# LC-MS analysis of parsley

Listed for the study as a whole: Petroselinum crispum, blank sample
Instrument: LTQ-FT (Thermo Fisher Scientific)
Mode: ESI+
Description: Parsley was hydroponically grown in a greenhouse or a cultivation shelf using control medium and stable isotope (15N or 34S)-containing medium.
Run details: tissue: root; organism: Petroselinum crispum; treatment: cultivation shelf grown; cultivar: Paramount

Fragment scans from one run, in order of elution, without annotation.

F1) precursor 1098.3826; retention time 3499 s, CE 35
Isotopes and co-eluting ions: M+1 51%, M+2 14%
{"ms2": [[440.3324,3],[446.4889,4],[473.8864,3],[491.3601,4],[515.3041,2],[549.4238,4],[644.2319,6],[668.3713,4],[771.3578,24],[789.4211,22],[806.3616,2],[807.3088,8],[843.3552,6],[874.6008,4],[918.4717,37],[936.3301,100],[951.4769,5],[969.4714,4],[999.4081,3],[1077.5548,3],[1080.0022,3],[1080.6215,28]]}

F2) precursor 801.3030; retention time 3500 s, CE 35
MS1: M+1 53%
{"ms2": [[578.2805,6],[636.3384,2],[652.5396,7],[653.3732,32],[654.4666,8],[670.5544,3],[671.3071,9],[672.2684,3],[707.4265,6],[708.4567,2],[738.5268,5],[782.4295,100],[783.5010,29]]}

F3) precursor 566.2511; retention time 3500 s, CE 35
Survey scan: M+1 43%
{"ms2": [[241.1501,4],[271.0818,16],[272.1279,12],[370.1871,4],[388.3782,5],[400.2285,3],[401.3190,4],[419.2728,32],[433.0076,5],[434.1282,5],[436.2694,6],[437.1962,6],[472.7305,4],[473.4139,22],[490.3886,3],[491.2766,5],[503.8106,3],[504.4880,7],[530.4186,4],[547.4020,12],[548.3278,100],[549.3474,3]]}

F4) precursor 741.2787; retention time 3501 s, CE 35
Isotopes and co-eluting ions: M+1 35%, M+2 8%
{"ms2": [[275.2006,3],[320.2686,5],[396.3680,2],[433.2612,8],[434.3093,3],[443.1962,2],[449.2818,4],[508.4203,3],[570.1924,8],[575.3240,2],[576.3936,4],[577.3322,2],[593.3289,19],[594.3571,49],[611.3429,32],[612.3876,18],[647.2916,4],[665.3824,9],[666.4136,4],[705.3928,4],[722.3399,83],[723.3416,100]]}

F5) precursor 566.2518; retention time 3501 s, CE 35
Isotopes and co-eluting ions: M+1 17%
{"ms2": [[241.1959,3],[259.2258,3],[271.1442,17],[272.1929,11],[370.3004,4],[388.3925,5],[398.2651,4],[401.2850,4],[419.1841,40],[420.3712,2],[433.1503,8],[434.2407,6],[436.3378,4],[437.3260,7],[445.2973,2],[473.3335,24],[490.4171,2],[491.2333,2],[504.3008,9],[530.3938,5],[547.7583,17],[548.3648,100]]}

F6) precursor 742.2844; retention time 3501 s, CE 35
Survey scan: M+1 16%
{"ms2": [[275.1531,3],[320.1936,5],[396.1921,3],[434.4112,2],[449.2150,5],[571.3337,2],[576.2701,4],[577.3940,3],[593.7021,4],[594.3444,50],[595.3705,10],[611.5228,4],[612.3332,21],[613.3550,6],[666.3839,4],[679.4828,2],[705.3616,3],[723.3630,100],[724.3560,17]]}

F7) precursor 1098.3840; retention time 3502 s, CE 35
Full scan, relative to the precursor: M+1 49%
{"ms2": [[404.1593,2],[440.2250,5],[473.4561,4],[515.2340,5],[569.1748,5],[603.1665,2],[668.1290,4],[677.3137,3],[678.5824,2],[696.4719,3],[771.4766,20],[789.4126,27],[806.5042,5],[807.3384,3],[815.6743,3],[874.7094,6],[918.3048,40],[935.8658,10],[936.4830,100],[951.3162,3],[969.3894,7],[1080.5560,21]]}

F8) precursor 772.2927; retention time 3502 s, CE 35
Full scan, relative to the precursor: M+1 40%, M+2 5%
{"ms2": [[263.1776,10],[431.2334,18],[449.3435,11],[495.2703,9],[577.3645,18],[578.2908,6],[595.2131,76],[609.4033,31],[612.6590,7],[613.3715,70],[626.2940,11],[627.3806,50],[644.6004,12],[645.3438,100],[667.5008,10],[681.5530,8],[699.4807,53],[724.3657,12],[741.7607,9],[742.4550,84],[755.3098,34],[756.3983,95]]}

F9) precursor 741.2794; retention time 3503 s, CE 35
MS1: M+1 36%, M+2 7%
{"ms2": [[275.0901,5],[320.1374,3],[379.3051,3],[396.2599,6],[433.2928,10],[449.1439,5],[525.3360,4],[566.3182,3],[570.2789,6],[575.3068,3],[576.3389,6],[577.3512,4],[593.2944,15],[594.3399,64],[611.3327,35],[612.2744,21],[647.2815,3],[665.3038,13],[666.3994,4],[705.3279,4],[722.2739,62],[723.3640,100]]}

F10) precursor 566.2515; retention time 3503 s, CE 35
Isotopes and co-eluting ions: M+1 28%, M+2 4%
{"ms2": [[241.2556,3],[271.0715,8],[272.0875,4],[273.2512,2],[370.2226,4],[398.3118,3],[401.3832,3],[402.2751,2],[419.2494,31],[433.1493,2],[434.0836,3],[436.3530,3],[437.3576,4],[473.2979,21],[491.3275,2],[504.4703,8],[530.3912,3],[548.2416,100]]}

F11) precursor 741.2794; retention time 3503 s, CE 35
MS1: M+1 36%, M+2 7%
{"ms2": [[275.1920,4],[276.1867,3],[320.0865,4],[380.0785,4],[381.2655,3],[396.2508,4],[397.2375,5],[449.3099,4],[450.2294,4],[567.4653,4],[577.4594,6],[578.3886,7],[594.2773,13],[595.3734,69],[596.3355,28],[612.2757,3],[613.3429,31],[614.4471,8],[667.5499,4],[706.3492,4],[724.3717,100],[725.3747,45]]}

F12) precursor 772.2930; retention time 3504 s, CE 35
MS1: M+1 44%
{"ms2": [[263.1506,5],[281.0982,6],[417.3226,6],[431.3026,18],[449.1431,5],[495.2953,7],[510.1514,5],[577.1494,8],[595.3203,58],[609.3356,26],[613.3328,53],[626.3261,19],[627.3105,44],[645.2990,100],[667.3769,6],[681.4799,9],[698.4225,5],[699.4874,57],[724.4026,17],[742.4058,76],[755.3749,36],[756.4391,58]]}

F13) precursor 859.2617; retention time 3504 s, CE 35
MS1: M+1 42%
{"ms2": [[271.1453,63],[272.1409,6],[313.1091,3],[433.1971,10],[501.3159,2],[519.2117,100],[520.1449,12],[611.2929,8],[841.3561,3]]}

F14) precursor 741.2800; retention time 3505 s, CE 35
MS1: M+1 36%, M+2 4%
{"ms2": [[275.2817,6],[307.1120,4],[320.2217,5],[361.9963,3],[379.2418,5],[396.2639,11],[433.3889,9],[449.2021,3],[525.3361,4],[566.3395,5],[570.3961,6],[576.4610,9],[577.4373,3],[593.2908,16],[594.3596,89],[611.3823,31],[612.3578,24],[647.2515,4],[665.3588,10],[666.4658,4],[722.3154,41],[723.3328,100]]}

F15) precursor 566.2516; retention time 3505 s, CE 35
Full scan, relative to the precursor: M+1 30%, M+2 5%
{"ms2": [[241.1723,4],[247.1772,2],[271.1541,2],[272.1488,2],[273.2179,3],[370.2119,3],[398.2184,2],[400.0558,2],[401.2397,4],[402.2937,3],[413.2525,2],[419.3050,28],[420.3440,9],[437.1907,6],[473.3157,21],[474.3420,7],[491.2553,3],[504.3093,8],[505.3290,4],[530.2209,4],[548.3275,100],[549.3316,43]]}

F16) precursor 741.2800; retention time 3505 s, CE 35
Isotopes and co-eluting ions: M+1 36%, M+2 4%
{"ms2": [[275.1400,6],[320.1458,4],[380.2631,5],[396.2321,7],[397.2495,9],[398.3422,4],[449.2479,4],[450.2141,4],[526.2808,4],[566.3083,4],[567.3812,6],[577.2738,10],[578.3463,8],[594.4033,21],[595.3517,81],[596.3257,49],[612.5400,7],[613.3264,32],[614.2872,14],[667.3913,4],[724.3866,100],[725.3511,69]]}

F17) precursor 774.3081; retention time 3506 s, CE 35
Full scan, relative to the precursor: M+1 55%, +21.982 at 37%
{"ms2": [[263.0858,11],[281.1868,8],[417.2634,9],[431.2870,21],[495.2791,7],[577.3908,12],[595.2469,74],[609.4406,35],[613.3511,78],[625.3771,8],[626.3843,33],[627.3671,67],[644.5984,22],[645.4298,100],[667.4423,15],[681.3731,11],[699.3919,70],[724.4451,13],[741.7898,24],[742.4152,85],[755.4897,35],[756.3875,88]]}

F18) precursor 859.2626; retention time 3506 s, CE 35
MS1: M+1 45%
{"ms2": [[271.0768,69],[272.1895,6],[433.1624,8],[519.1867,100],[520.3018,16],[611.4180,6],[612.4252,3],[841.2910,4]]}

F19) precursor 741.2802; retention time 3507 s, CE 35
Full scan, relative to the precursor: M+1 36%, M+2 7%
{"ms2": [[275.2768,5],[276.2778,5],[320.1679,3],[379.1472,4],[380.1154,7],[396.1790,7],[397.2073,9],[398.3920,4],[526.2820,4],[566.3997,6],[567.3803,6],[577.3720,12],[578.3257,6],[594.5298,26],[595.3843,92],[596.3408,30],[612.5107,8],[613.3203,28],[614.2584,9],[706.3409,4],[724.3522,100],[725.3419,31]]}

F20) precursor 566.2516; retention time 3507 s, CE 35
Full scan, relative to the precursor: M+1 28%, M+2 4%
{"ms2": [[241.1747,6],[243.2270,2],[245.0142,3],[271.1649,4],[272.1736,4],[273.1746,6],[370.2307,6],[398.1375,4],[401.3476,5],[402.2219,4],[419.3140,37],[420.3057,10],[437.2089,7],[473.2748,19],[474.3441,7],[491.2807,2],[504.3754,9],[505.3898,3],[530.2834,5],[531.4196,4],[548.2834,100],[549.2938,36]]}

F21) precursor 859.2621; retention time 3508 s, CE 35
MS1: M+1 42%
{"ms2": [[271.0968,67],[272.1873,6],[313.2553,2],[433.1470,7],[475.2465,2],[519.1914,100],[520.1456,12],[611.2714,9],[612.4152,2]]}

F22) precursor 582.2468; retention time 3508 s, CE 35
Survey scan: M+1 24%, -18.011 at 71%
{"ms2": [[257.0772,3],[274.2528,3],[275.2307,7],[291.2727,4],[308.3572,3],[314.3712,3],[332.2087,4],[350.2818,4],[404.3829,5],[405.3395,8],[412.3030,8],[417.3216,12],[428.3859,3],[434.2451,5],[435.2539,100],[453.2706,26],[489.1052,6],[507.3823,28],[546.3206,5],[563.7073,22],[564.3624,92],[565.3164,4]]}

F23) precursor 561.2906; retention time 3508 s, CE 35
{"ms2": [[260.2990,2],[389.3127,100],[407.0606,5],[415.2548,7],[543.4289,2]]}

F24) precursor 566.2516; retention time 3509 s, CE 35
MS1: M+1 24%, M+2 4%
{"ms2": [[241.1392,5],[243.2231,4],[271.1737,3],[273.1983,5],[275.2155,3],[370.2939,7],[388.3561,3],[398.1845,4],[401.3070,5],[402.2318,7],[419.2427,33],[420.2934,10],[437.2053,4],[473.2961,21],[474.2662,5],[491.1274,4],[504.3228,11],[505.3476,3],[530.3111,4],[531.4102,3],[548.2924,100],[549.2651,32]]}

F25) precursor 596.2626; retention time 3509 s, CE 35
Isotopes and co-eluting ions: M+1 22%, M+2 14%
{"ms2": [[289.3106,3],[321.1774,5],[364.1562,4],[417.3134,2],[435.2686,3],[449.2433,3],[450.3102,4],[467.3182,100],[521.2949,22],[577.3401,2],[578.3683,8]]}

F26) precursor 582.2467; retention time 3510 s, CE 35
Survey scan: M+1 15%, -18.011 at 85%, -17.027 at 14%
{"ms2": [[274.1645,3],[275.1780,6],[307.0866,3],[308.1484,3],[332.3172,3],[404.3281,4],[405.3775,6],[412.1641,3],[417.2718,16],[428.2651,4],[435.2736,100],[452.5001,9],[453.2736,28],[489.2805,4],[507.3917,22],[545.5523,2],[546.3948,3],[549.9890,2],[563.5813,17],[564.3126,93],[565.2792,2],[573.2752,3]]}

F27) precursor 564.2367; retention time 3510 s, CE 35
{"ms2": [[241.2266,3],[255.0509,7],[257.2690,14],[267.1906,6],[289.1978,4],[308.9884,7],[326.2220,3],[332.2231,4],[384.1993,10],[386.3120,17],[390.3502,8],[391.4355,18],[396.1344,6],[417.3019,15],[435.2673,100],[445.2115,5],[461.2496,9],[471.3550,8],[489.2614,49],[518.3642,5],[546.3965,33],[547.5118,3]]}

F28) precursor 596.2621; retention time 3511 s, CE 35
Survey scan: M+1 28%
{"ms2": [[289.3080,3],[321.2441,4],[364.2926,3],[449.2863,4],[450.1852,4],[467.2594,100],[521.2892,21],[577.4757,2],[578.3032,7]]}

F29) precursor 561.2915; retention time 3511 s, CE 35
{"ms2": [[260.2050,3],[389.3489,100],[406.8500,5],[415.3007,5]]}

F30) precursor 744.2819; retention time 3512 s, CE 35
{"ms2": [[275.2299,6],[276.2849,5],[380.4122,6],[381.1929,9],[396.1388,6],[397.3210,9],[398.2463,16],[399.2353,8],[527.2645,5],[568.3185,9],[569.3307,4],[578.3278,14],[579.3722,12],[594.4075,12],[595.4863,26],[596.3185,100],[597.3404,51],[613.6260,6],[614.2930,27],[615.2781,11],[725.3422,76],[726.3983,53]]}
